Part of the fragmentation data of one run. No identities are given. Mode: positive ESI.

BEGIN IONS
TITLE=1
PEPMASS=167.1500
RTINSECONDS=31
84.9595 100
167.1537 43
102.9698 27
120.9803 15
143.9962 8
END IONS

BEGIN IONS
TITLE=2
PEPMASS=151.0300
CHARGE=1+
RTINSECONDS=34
128.0187 100
100.0239 51
105.0029 26
146.0292 15
118.0344 12
110.0082 10
86.9924 9
82.0136 8
123.0134 4
END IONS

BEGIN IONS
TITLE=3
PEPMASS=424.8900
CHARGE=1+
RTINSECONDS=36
90.9762 100
220.9337 85
288.9204 47
END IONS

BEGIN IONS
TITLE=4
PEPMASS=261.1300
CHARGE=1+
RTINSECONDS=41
261.1327 100
80.9477 13
124.8969 11
90.9762 9
82.9446 9
178.8360 7
243.0989 7
196.8471 7
178.9010 6
201.1015 5
END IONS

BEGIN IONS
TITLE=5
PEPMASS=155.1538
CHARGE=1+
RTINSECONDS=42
155.1536 100
113.9632 17
131.9737 8
100.0239 5
90.9473 4
83.0853 2
113.0182 2
150.0071 2
131.9963 2
102.9890 1
END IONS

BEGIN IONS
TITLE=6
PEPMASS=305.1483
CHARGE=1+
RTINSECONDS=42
305.1508 100
80.9477 37
82.9448 19
90.9762 18
240.9087 11
258.8805 10
126.8946 8
124.8970 5
287.1013 4
84.9593 4
END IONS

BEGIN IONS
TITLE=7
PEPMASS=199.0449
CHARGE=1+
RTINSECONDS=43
84.9594 100
119.0520 78
143.9962 36
135.0468 30
199.0448 22
102.9698 22
80.9477 21
125.9857 13
120.9803 13
82.9447 10
END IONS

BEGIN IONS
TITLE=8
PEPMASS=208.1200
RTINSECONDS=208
84.9595 100
208.1182 52
143.9963 48
102.9698 23
125.9857 18
120.9803 13
181.0713 9
162.0067 5
END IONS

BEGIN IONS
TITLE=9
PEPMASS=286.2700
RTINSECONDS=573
268.2622 100
286.2743 25
100.0753 13
86.0598 6
END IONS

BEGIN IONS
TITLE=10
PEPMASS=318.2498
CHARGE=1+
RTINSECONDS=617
277.2237 100
277.1750 10
END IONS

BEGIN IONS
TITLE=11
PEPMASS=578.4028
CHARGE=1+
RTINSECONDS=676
329.2096 100
287.1262 22
343.1890 18
273.1471 17
301.1783 10
END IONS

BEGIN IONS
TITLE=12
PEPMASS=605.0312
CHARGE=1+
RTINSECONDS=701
302.0110 100
135.0257 58
167.9929 31
166.9982 6
91.0539 5
333.9845 5
197.9496 5
END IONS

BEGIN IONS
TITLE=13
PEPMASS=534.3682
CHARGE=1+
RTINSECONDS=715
377.1861 100
433.2484 57
321.1235 49
489.3106 45
265.0611 28
END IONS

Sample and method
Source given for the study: environmental samples
Acquired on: Q Exactive
Preparation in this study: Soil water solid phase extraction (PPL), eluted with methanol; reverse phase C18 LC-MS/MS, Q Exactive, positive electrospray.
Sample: material: soil dissolved organic matter; method: C18 reverse phase, positive mode, Q Exactive; setting: Amazon rain-forest soil; extract: solid phase extraction (PPL), methanol
Dataset: Soil DOM
